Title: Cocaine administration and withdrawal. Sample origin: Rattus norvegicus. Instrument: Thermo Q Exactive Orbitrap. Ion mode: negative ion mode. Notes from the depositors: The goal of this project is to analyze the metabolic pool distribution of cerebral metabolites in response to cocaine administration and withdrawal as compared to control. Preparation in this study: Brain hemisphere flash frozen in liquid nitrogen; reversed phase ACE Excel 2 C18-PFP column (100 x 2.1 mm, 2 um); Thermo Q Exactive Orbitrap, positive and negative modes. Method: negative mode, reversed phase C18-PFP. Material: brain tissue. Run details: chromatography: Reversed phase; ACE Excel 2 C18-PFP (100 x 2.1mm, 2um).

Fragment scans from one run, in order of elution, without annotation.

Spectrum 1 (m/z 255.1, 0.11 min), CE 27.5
m/z = 254.9,246.5,245.7,237.9,237.0,236.1,233.4,227.2,225.1,221.9,213.1,211.0,195.2,192.7,157.2,153.1,123.0,113.0
Relative = 0.47,0.17,0.55,0.17,1.00,0.19,0.20,0.06,0.14,0.05,0.03,0.09,0.04,0.07,0.05,0.04,0.05,0.03

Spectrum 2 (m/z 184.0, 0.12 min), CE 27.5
m/z = 175.0,167.2,166.2,165.1,155.1,141.1,140.1,139.0,125.1,121.1,111.1,109.1,102.0,97.1,88.9,72.8,68.9,57.0
Relative = 0.09,0.10,0.24,1.00,0.08,0.22,0.17,0.84,0.07,0.08,0.14,0.24,0.09,0.14,0.42,0.06,0.09,0.14

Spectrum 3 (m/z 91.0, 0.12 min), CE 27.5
m/z = 91.0,89.1,75.1,71.0,59.0
Relative = 1.00,0.04,0.01,0.10,0.04

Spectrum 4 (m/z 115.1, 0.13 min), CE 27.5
m/z = 114.9,96.9,86.9,71.0
Relative = 1.00,0.02,0.01,0.02

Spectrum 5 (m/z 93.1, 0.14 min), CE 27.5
m/z = 92.9
Relative = 1.00

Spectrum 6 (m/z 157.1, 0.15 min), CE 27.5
m/z = 157.0,139.0,129.1,127.9,113.0,111.2,100.9,99.0,97.0,71.0,55.9
Relative = 1.00,0.07,0.02,0.01,0.07,0.01,0.01,0.02,0.01,0.01,0.01

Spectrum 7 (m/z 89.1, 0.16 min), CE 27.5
m/z = 89.0,88.2
Relative = 1.00,0.10

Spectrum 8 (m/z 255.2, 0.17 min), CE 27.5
m/z = 255.3,246.1,245.5,238.0,236.9,235.9,233.9,227.1,225.1,224.2,219.4,211.2,198.9,197.1,183.2,172.8,164.9,138.2
Relative = 0.22,0.04,0.12,0.06,1.00,0.06,0.06,0.09,0.01,0.06,0.02,0.09,0.01,0.05,0.05,0.04,0.02,0.02

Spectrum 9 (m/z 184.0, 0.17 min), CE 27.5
m/z = 166.1,164.9,154.9,153.1,147.1,141.0,140.1,139.0,122.0,112.9,111.9,108.9,97.2,93.1,89.0,72.9,69.1,57.0
Relative = 0.07,0.54,0.06,0.03,0.05,0.18,0.19,1.00,0.04,0.05,0.09,0.15,0.06,0.08,0.44,0.06,0.13,0.09

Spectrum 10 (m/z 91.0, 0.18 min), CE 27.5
m/z = 91.0,89.0,70.9,58.9
Relative = 1.00,0.05,0.05,0.03

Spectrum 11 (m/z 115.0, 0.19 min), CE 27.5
m/z = 115.0,97.0,70.9,59.1
Relative = 1.00,0.02,0.02,0.01

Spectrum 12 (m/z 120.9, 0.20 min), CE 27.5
m/z = 121.0,77.1
Relative = 1.00,0.03

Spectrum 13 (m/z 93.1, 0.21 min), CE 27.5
m/z = 93.0
Relative = 1.00

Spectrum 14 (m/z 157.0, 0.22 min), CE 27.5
m/z = 157.0,139.1,138.3,115.1,113.1,112.3,101.0,98.9,83.1
Relative = 1.00,0.08,0.01,0.02,0.06,0.01,0.02,0.01,0.01

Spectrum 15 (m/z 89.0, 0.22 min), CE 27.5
m/z = 88.9,87.9
Relative = 1.00,0.05

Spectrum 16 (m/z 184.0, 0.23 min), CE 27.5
m/z = 166.0,165.1,155.0,146.8,140.1,139.1,138.0,137.2,134.8,124.9,123.0,119.2,111.0,109.0,101.0,96.9,89.0,68.9
Relative = 0.25,0.68,0.27,0.04,0.14,1.00,0.05,0.06,0.07,0.25,0.05,0.15,0.08,0.21,0.14,0.06,0.32,0.08

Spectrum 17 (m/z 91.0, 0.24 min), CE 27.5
m/z = 90.9,89.0,71.0,58.9
Relative = 1.00,0.03,0.07,0.07

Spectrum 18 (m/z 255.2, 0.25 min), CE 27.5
m/z = 255.0,245.9,240.2,238.0,236.9,236.1,232.5,228.0,227.1,223.3,212.1,211.2,210.2,209.6,180.0
Relative = 0.18,0.04,0.02,0.11,1.00,0.15,0.02,0.03,0.05,0.03,0.02,0.09,0.18,0.02,0.01

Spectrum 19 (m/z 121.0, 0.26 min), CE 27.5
m/z = 121.0,92.9,76.9
Relative = 1.00,0.01,0.05

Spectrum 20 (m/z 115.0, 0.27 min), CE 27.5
m/z = 115.0,97.0,71.0
Relative = 1.00,0.02,0.01

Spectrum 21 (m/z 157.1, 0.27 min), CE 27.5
m/z = 157.0,139.1,113.0,112.1,110.9,98.1,59.0
Relative = 1.00,0.06,0.07,0.02,0.01,0.01,0.01

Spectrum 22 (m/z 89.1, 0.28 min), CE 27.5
m/z = 89.1,88.1
Relative = 1.00,0.08

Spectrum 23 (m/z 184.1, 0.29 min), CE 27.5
m/z = 183.9,167.0,165.9,165.1,154.7,153.3,141.0,139.0,137.2,124.9,112.9,111.0,108.9,101.1,93.6,91.8,89.1,68.9
Relative = 0.11,0.10,0.16,0.64,0.08,0.12,0.09,1.00,0.07,0.09,0.07,0.12,0.08,0.09,0.07,0.08,0.56,0.13

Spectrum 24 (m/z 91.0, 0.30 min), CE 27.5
m/z = 91.0,89.0,71.1,59.0
Relative = 1.00,0.03,0.06,0.05

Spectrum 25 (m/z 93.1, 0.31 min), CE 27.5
m/z = 92.9
Relative = 1.00

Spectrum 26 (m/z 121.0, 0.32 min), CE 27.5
m/z = 121.0,77.1
Relative = 1.00,0.05

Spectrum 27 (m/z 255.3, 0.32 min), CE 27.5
m/z = 255.0,245.8,241.9,240.1,238.1,236.8,236.2,226.9,224.9,223.2,211.0,208.9,193.2,191.7,181.4,167.0,119.9,113.0
Relative = 0.45,0.05,0.04,0.04,0.10,1.00,0.14,0.04,0.03,0.01,0.17,0.06,0.13,0.02,0.04,0.05,0.02,0.02

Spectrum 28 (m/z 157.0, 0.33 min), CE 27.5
m/z = 157.0,139.1,129.0,116.9,112.9,112.1,110.9,98.9,95.0,71.0
Relative = 1.00,0.04,0.01,0.01,0.06,0.01,0.01,0.01,0.01,0.01

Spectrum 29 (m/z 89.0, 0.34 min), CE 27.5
m/z = 89.0,88.1
Relative = 1.00,0.06

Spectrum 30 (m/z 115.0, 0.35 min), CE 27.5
m/z = 115.0,96.9,73.1,70.9
Relative = 1.00,0.01,0.01,0.01
